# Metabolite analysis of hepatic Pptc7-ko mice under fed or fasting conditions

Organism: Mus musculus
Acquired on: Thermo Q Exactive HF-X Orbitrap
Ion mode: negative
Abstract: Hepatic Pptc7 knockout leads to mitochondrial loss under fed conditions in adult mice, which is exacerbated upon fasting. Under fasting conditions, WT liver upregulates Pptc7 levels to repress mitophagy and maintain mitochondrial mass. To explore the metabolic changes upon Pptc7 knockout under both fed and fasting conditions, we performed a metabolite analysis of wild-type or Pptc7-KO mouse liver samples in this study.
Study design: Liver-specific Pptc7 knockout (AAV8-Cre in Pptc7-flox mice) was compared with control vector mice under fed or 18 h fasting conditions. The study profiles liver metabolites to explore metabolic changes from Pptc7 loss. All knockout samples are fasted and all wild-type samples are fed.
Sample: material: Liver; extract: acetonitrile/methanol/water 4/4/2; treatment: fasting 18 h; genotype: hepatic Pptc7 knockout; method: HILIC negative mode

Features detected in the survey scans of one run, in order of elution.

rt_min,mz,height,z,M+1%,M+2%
1.97,514.0715,1.0e6,1,40,-
1.97,91.0290,9.7e5,-,-,-
1.97,485.3266,6.3e5,-,-,-
1.97,151.0391,6.3e5,-,-,-
1.97,514.5065,5.9e5,-,-,-
1.98,210.0435,5.7e6,1,8,-
1.98,351.2180,3.7e6,1,22,-
1.98,500.2682,1.2e6,1,27,-
1.99,513.5291,1.5e6,-,-,-
1.99,515.0528,6.9e5,-,-,-
1.99,155.0453,6.5e5,-,-,-
2.01,119.9750,5.8e6,-,-,-
2.01,151.0602,2.3e6,-,-,-
2.02,208.0643,9.9e5,-,-,-
2.03,118.0580,4.4e6,-,-,-
2.03,80.9157,6.9e5,-,-,-
2.04,199.0581,1.3e6,-,-,-
2.05,137.9856,2.4e6,-,-,-
2.06,254.1759,1.1e6,-,-,-
2.07,117.0313,6.0e5,-,-,-
2.08,135.9700,3.1e6,-,-,-
2.08,197.0421,1.5e6,-,-,-
2.08,256.1914,1.4e6,-,-,-
2.08,555.2716,1.1e6,-,-,-
2.08,509.2884,8.9e5,-,-,-
2.08,887.5560,8.4e5,-,-,-
2.08,345.1703,8.1e5,-,-,-
2.08,261.1341,6.5e5,-,-,-
2.09,349.2016,2.5e6,1,20,-
2.09,124.0063,2.1e6,-,-,-
2.09,507.2723,1.2e6,1,27,-
2.09,202.0326,9.5e5,-,-,-
2.09,150.0009,8.0e5,-,-,-
2.11,129.0547,5.0e6,1,9,-
2.11,116.9726,1.4e6,-,-,-
2.11,117.1355,1.0e6,-,-,-
2.11,154.8758,7.8e5,-,-,-
2.12,885.5494,4.8e6,1,57,-
2.12,672.3612,1.3e6,-,-,-
2.12,515.0287,7.7e5,-,-,-
2.13,501.2522,2.1e6,1,32,-
2.13,579.2295,1.6e6,1,40,-
2.13,487.2675,1.5e6,1,26,-
2.13,291.0207,1.4e6,-,-,-
2.13,228.1600,1.3e6,-,-,-
2.13,91.0291,9.6e5,-,-,-
2.14,384.1522,1.5e6,-,-,-
2.15,128.0165,2.2e6,-,-,-
2.15,213.0429,1.3e6,-,-,-
2.15,471.3116,6.5e5,-,-,-
2.15,99.0077,2.6e6,-,-,-
2.18,226.1443,1.0e6,-,-,-
2.19,134.8936,8.6e5,-,-,-
2.20,135.9700,3.3e6,-,-,-
2.20,494.8277,2.7e6,-,-,-
2.20,117.9276,2.6e6,-,-,-
2.20,530.2788,2.3e6,1,27,-
2.20,738.5076,1.5e6,1,46,-
2.20,581.2454,1.1e6,1,40,-
2.20,71.0491,1.0e6,-,-,-
2.20,363.2178,1.0e6,1,26,-
2.20,513.8374,8.6e5,-,-,-
2.20,377.1964,7.8e5,-,-,-
2.20,118.9259,7.4e5,-,-,-
2.20,765.5254,6.4e5,-,-,-
2.21,84.9501,3.8e6,-,-,-
2.21,503.2680,3.7e6,1,29,-
2.21,379.2124,3.1e6,1,28,-
2.21,572.8048,2.8e6,-,-,-
2.21,766.5390,2.3e6,1,60,-
2.21,275.9300,2.2e6,-,-,-
2.21,470.8277,1.7e6,-,-,-
2.21,763.5115,1.6e6,-,-,-
2.21,295.8871,1.5e6,-,-,-
2.21,130.9562,9.9e5,-,-,-
2.21,208.0722,8.6e5,-,-,-
2.21,196.9018,7.8e5,-,-,-
2.21,373.8643,7.3e5,-,-,-
2.21,453.8170,6.3e5,-,-,-
2.21,232.8607,6.2e5,-,-,-
2.21,789.5271,6.1e5,-,-,-
2.21,269.2119,6.0e5,-,-,-
2.21,265.1452,7.5e5,-,-,-
2.21,281.0888,6.5e5,-,-,-
2.21,448.8460,6.3e5,-,-,-
2.22,284.2673,3.4e6,1,13,-
2.22,222.0259,1.4e6,-,-,-
2.22,91.0291,1.1e6,-,-,-
2.22,157.0860,1.1e6,-,-,-
2.22,143.1068,9.9e5,-,-,-
2.22,406.0292,9.9e5,-,-,-
2.22,104.0165,8.5e5,-,-,-
2.22,432.8320,8.1e5,-,-,-
2.22,171.1018,7.4e5,-,-,-
2.22,512.7836,5.9e5,-,-,-
2.23,431.8343,1.0e6,-,-,-
2.23,186.1128,9.8e5,-,-,-
2.23,508.8131,9.4e5,-,-,-
2.23,194.9052,7.0e5,-,-,-
2.23,275.8794,6.1e5,-,-,-
2.24,482.0105,4.0e6,1,23,14
2.24,206.0816,2.6e6,-,-,-
2.24,199.1697,2.6e6,1,13,-
2.24,101.0597,2.0e6,-,-,-
2.24,201.1125,1.1e6,-,-,-
2.24,145.0860,1.0e6,-,-,-
2.24,253.1441,8.6e5,-,-,-
2.24,177.0216,8.2e5,-,-,-
2.24,541.9777,7.7e5,-,-,-
2.24,190.0537,6.2e5,-,-,-
2.25,158.0813,4.6e6,1,7,-
2.25,84.9501,3.9e6,-,-,-
2.25,142.9976,3.9e6,1,7,-
2.25,131.0340,3.8e6,-,-,-
2.25,200.1285,3.6e6,1,12,-
2.25,129.0183,3.3e6,-,-,-
2.25,326.0559,2.4e6,1,15,-
2.25,112.9869,2.2e6,-,-,-
2.25,111.0077,1.9e6,-,-,-
2.25,533.1861,1.9e6,1,24,-
2.25,130.0863,1.6e6,-,-,-
2.25,71.0127,1.5e6,-,-,-
2.25,764.5217,1.4e6,-,-,-
2.25,365.2329,1.3e6,1,28,-
2.25,227.2012,1.2e6,-,-,-
2.25,157.1225,1.2e6,-,-,-
2.25,170.0814,1.2e6,-,-,-
2.25,139.0061,1.1e6,-,-,-
2.25,129.0911,9.2e5,-,-,-
2.25,229.1441,8.8e5,-,-,-
2.25,137.0347,8.3e5,-,-,-
2.25,192.0659,7.7e5,-,-,-
2.25,490.8016,7.6e5,1,32,-
2.25,242.1394,7.6e5,-,-,-
2.25,574.8034,7.3e5,-,-,-
2.25,253.2170,7.1e5,-,-,-
2.25,76.9689,6.8e5,-,-,-
2.25,115.0754,6.6e5,-,-,-
2.25,146.9744,6.4e5,-,-,-
2.25,313.1193,6.4e5,-,-,-
2.25,723.4785,6.2e5,-,-,-
2.25,429.1973,6.0e5,-,-,-
2.26,293.9449,3.8e6,1,12,-
2.26,352.8575,3.3e6,1,25,-
2.26,430.8349,3.2e6,-,-,-
2.26,762.5076,3.1e6,-,-,-
2.26,281.2482,2.6e6,-,-,-
2.26,274.8799,2.6e6,-,-,-
2.26,294.9419,2.3e6,-,-,-
2.26,452.8168,1.8e6,-,-,-
2.26,115.0390,1.6e6,-,-,-
2.26,313.8975,1.5e6,-,-,-
2.26,125.0234,1.4e6,-,-,-
2.26,379.2516,1.4e6,-,-,-
2.26,214.9135,1.4e6,-,-,-
2.26,434.8062,1.2e6,1,34,-
2.26,412.8245,1.2e6,-,-,-
2.26,145.0133,1.2e6,-,-,-
2.26,463.9994,1.1e6,-,-,-
2.26,440.1050,1.1e6,-,-,-
2.26,790.5384,1.0e6,1,62,-
2.26,251.0781,1.0e6,-,-,-
2.26,232.6939,1.0e6,-,-,-
2.26,573.8047,1.0e6,-,-,-
2.26,83.0240,9.9e5,-,-,-
2.26,174.9608,9.7e5,-,-,-
2.26,788.5231,8.8e5,-,-,-
2.26,74.0236,7.6e5,-,-,-
2.26,171.1382,7.3e5,-,-,-
2.26,386.0772,7.2e5,-,-,-
2.27,435.8605,2.8e6,-,-,-
2.27,512.8379,2.4e6,-,-,-
2.27,495.8273,9.2e5,-,-,-
2.27,514.8356,6.4e5,-,-,-
2.28,174.9539,4.4e6,-,-,-
2.28,392.8504,2.4e6,1,26,-
2.28,155.9460,1.6e6,-,-,-
2.28,156.9432,1.1e6,-,-,-
2.29,124.0063,3.4e6,-,-,-
2.29,185.0117,2.5e6,-,-,-
2.29,374.8394,1.0e6,-,-,-
2.29,632.7713,7.2e5,-,-,-
2.30,119.9750,5.0e6,-,-,-
2.31,234.9755,8.4e5,-,-,-
2.33,99.0077,2.9e6,-,-,-
2.33,474.8532,2.1e6,-,-,-
2.33,396.9305,1.5e6,1,19,-
2.33,594.7875,1.4e6,-,-,-
2.33,233.9777,9.2e5,-,-,-
2.33,654.8081,8.5e5,-,-,-
2.33,450.8345,7.5e5,-,-,-
2.33,452.8718,7.2e5,-,-,-
2.33,232.9901,6.4e5,-,-,-
2.33,333.8832,6.2e5,-,-,-
2.34,85.0033,2.4e6,-,-,-
2.34,254.9062,2.2e6,-,-,-
2.34,436.8570,1.9e6,-,-,-
2.34,456.8432,1.1e6,-,-,-
2.34,142.0137,6.9e5,-,-,-
2.34,374.9482,6.9e5,-,-,-
